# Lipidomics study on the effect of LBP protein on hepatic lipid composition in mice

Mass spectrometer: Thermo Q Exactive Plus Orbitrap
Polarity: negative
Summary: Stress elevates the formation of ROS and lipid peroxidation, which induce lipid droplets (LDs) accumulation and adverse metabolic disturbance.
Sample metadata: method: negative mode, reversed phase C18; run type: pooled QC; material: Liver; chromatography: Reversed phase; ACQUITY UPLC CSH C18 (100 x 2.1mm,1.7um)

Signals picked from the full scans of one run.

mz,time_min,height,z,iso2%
1067.605,1.62,3.8e5,1,-
740.275,1.62,3.8e5,-,-
606.299,1.62,3.5e5,-,-
654.232,1.62,3.5e5,1,-
578.298,1.62,2.1e5,-,-
640.289,1.62,1.7e5,-,-
201.075,1.62,1.1e5,-,-
298.245,1.62,9.2e4,-,-
1131.654,1.64,3.1e5,1,-
786.271,1.64,2.7e5,-,-
343.225,1.64,2.5e5,-,-
738.192,1.64,1.8e5,-,-
513.300,1.64,1.6e5,-,-
287.221,1.64,1.6e5,-,-
792.288,1.64,1.4e5,-,-
339.252,1.64,1.1e5,-,-
1043.605,1.66,6.4e5,1,-
648.288,1.66,5.1e5,1,-
718.284,1.66,4.0e5,1,-
301.545,1.66,3.7e5,-,-
1107.656,1.66,3.1e5,1,-
652.223,1.66,3.1e5,-,-
1111.591,1.66,2.1e5,-,-
631.235,1.66,2.0e5,-,-
327.231,1.66,1.3e5,-,-
870.228,1.66,1.1e5,-,-
552.270,1.68,7.4e5,1,-
504.306,1.68,6.9e5,1,-
303.231,1.68,3.1e5,-,-
600.200,1.68,2.2e5,-,-
554.298,1.68,2.1e5,-,-
434.234,1.68,2.0e5,-,-
778.243,1.68,1.6e5,-,-
230.027,1.68,1.5e5,-,-
233.101,1.68,1.3e5,-,-
319.225,1.71,9.8e5,1,-
339.197,1.71,8.0e5,1,-
1019.604,1.71,5.7e5,1,-
694.285,1.71,5.0e5,1,-
584.236,1.71,4.4e5,-,-
301.540,1.71,3.5e5,-,-
1083.656,1.71,2.5e5,1,-
616.289,1.71,2.3e5,-,-
680.340,1.71,2.3e5,-,-
784.262,1.71,2.0e5,-,-
1025.556,1.71,2.0e5,-,-
842.389,1.71,1.9e5,-,-
559.300,1.71,1.9e5,-,-
616.244,1.71,1.7e5,-,-
267.195,1.71,1.6e5,-,-
744.343,1.71,1.4e5,-,-
636.250,1.73,7.4e5,1,-
630.232,1.73,6.1e5,-,-
700.301,1.73,5.9e5,1,23
440.241,1.73,5.4e5,1,-
768.288,1.73,2.5e5,-,-
1001.558,1.73,2.2e5,1,-
1087.591,1.73,2.1e5,-,-
598.243,1.73,1.7e5,-,-
279.231,1.73,1.5e5,-,-
325.200,1.73,1.1e5,-,-
528.269,1.75,6.5e5,1,-
698.219,1.75,4.1e5,-,-
762.271,1.75,3.6e5,-,-
716.274,1.75,2.8e5,1,-
710.255,1.75,2.4e5,-,-
830.258,1.75,1.7e5,-,-
646.204,1.75,1.2e5,-,-
503.158,1.75,1.2e5,-,-
250.143,1.75,9.9e4,-,-
704.237,1.77,2.8e5,-,-
518.246,1.77,2.4e5,-,-
766.206,1.77,1.8e5,-,-
620.225,1.77,1.3e5,-,-
714.191,1.77,1.2e5,-,-
227.127,1.77,1.2e5,-,-
480.270,1.77,1.2e5,-,-
558.234,1.77,1.1e5,-,-
674.219,1.77,1.1e5,-,-
725.303,1.77,8.8e4,-,-
544.263,1.80,9.2e5,1,-
526.312,1.80,5.0e5,-,-
606.233,1.80,1.7e5,-,-
496.265,1.80,1.6e5,-,-
243.158,1.80,1.4e5,-,-
628.223,1.80,1.3e5,-,-
456.237,1.80,1.1e5,-,-
615.346,1.82,3.0e5,-,-
504.271,1.82,2.5e5,1,-
726.317,1.82,2.1e5,1,-
612.250,1.82,2.0e5,-,-
530.321,1.82,1.1e5,-,-
680.237,1.82,1.1e5,-,-
658.330,1.84,5.1e5,1,-
462.265,1.84,1.3e5,-,-
720.299,1.87,1.2e5,-,-
788.286,1.87,9.8e4,-,-
279.037,1.87,9.5e4,-,-
438.260,1.87,9.3e4,-,-
243.122,1.87,8.4e4,-,-
